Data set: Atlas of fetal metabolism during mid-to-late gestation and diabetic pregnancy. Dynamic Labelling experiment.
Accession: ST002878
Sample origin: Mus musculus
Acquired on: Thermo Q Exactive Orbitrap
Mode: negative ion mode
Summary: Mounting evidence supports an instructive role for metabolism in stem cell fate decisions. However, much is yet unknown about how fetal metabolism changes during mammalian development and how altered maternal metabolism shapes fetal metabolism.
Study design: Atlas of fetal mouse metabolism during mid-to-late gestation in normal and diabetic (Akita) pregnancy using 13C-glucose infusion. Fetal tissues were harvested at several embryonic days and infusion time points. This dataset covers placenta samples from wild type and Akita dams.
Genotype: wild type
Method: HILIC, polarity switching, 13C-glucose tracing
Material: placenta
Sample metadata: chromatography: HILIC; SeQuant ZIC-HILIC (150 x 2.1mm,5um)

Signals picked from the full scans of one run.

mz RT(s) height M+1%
275.0437 484 4.4e4 -
650.0364 484 3.5e4 -
588.0732 484 2.8e4 -
122.0233 484 2.1e4 -
166.0603 484 2.0e4 -
281.0869 484 1.9e4 -
425.1288 484 1.5e4 -
299.9049 487 1.2e5 -
103.0386 487 1.1e5 -
396.1132 487 1.1e5 -
635.1199 487 7.3e4 -
341.1076 487 6.9e4 -
339.8971 487 6.2e4 -
243.0475 487 4.8e4 -
448.1113 487 3.5e4 -
144.0440 487 2.5e4 -
156.0651 487 1.6e4 -
170.0557 487 1.4e4 -
154.9583 487 1.2e4 -
217.9590 491 1.7e5 -
198.0524 491 1.3e5 -
283.9311 491 1.1e5 -
194.9045 491 9.5e4 -
233.9330 491 7.7e4 -
233.0767 491 7.5e4 -
378.9233 491 7.4e4 -
260.0879 491 7.0e4 -
202.0709 491 6.7e4 -
769.0733 491 5.7e4 -
226.9593 491 5.6e4 -
239.0333 491 4.8e4 -
418.9158 491 4.6e4 -
785.0479 491 4.4e4 -
201.0504 491 4.4e4 -
239.9668 491 3.8e4 -
323.9234 491 3.8e4 -
295.8889 491 3.7e4 -
179.9643 491 2.7e4 -
177.0391 491 2.4e4 -
404.1030 491 2.3e4 -
189.0760 491 1.9e4 -
100.0390 491 1.9e4 -
215.0549 491 1.5e4 -
140.0449 491 1.5e4 -
131.0699 491 1.3e4 -
219.0610 494 1.7e5 -
217.9879 494 1.5e5 -
279.9151 494 1.2e5 -
362.9494 494 1.0e5 -
201.9850 494 9.6e4 -
481.9861 494 9.1e4 -
295.9654 494 9.0e4 -
466.0123 494 7.7e4 -
140.0147 494 7.6e4 -
138.9786 494 6.7e4 -
278.0331 494 6.3e4 -
195.9770 494 5.9e4 -
426.0447 494 5.8e4 -
140.0701 494 5.7e4 -
210.9854 494 4.9e4 -
460.0041 494 4.8e4 -
140.0176 494 4.8e4 -
503.9682 494 4.5e4 -
267.9572 494 4.4e4 -
402.9417 494 4.1e4 -
469.9840 494 3.0e4 -
331.0707 494 2.3e4 -
399.0445 494 2.2e4 -
188.0339 494 2.1e4 -
173.0444 494 1.9e4 -
269.2115 494 1.7e4 -
199.0963 494 1.6e4 -
290.9667 497 1.7e5 -
351.0983 497 1.6e5 -
589.0209 497 1.2e5 -
444.0302 497 8.9e4 -
221.0590 497 8.8e4 -
241.9589 497 8.4e4 -
263.9411 497 8.4e4 -
231.0262 497 7.7e4 -
141.0075 497 7.4e4 -
103.0022 497 5.5e4 -
102.0263 497 4.2e4 -
246.0721 497 4.0e4 -
346.9752 497 3.7e4 -
297.9254 497 3.2e4 -
431.0373 497 2.9e4 -
228.0614 497 2.6e4 -
106.5056 497 2.2e4 -
329.0541 497 2.1e4 -
261.0065 497 1.9e4 -
272.0881 497 1.8e4 -
323.0767 497 1.3e4 -
275.9436 500 1.7e5 -
314.0178 500 1.4e5 -
266.0872 500 1.1e5 -
232.0207 500 8.4e4 -
105.0178 500 7.1e4 -
117.0072 500 5.5e4 -
319.9071 500 5.4e4 -
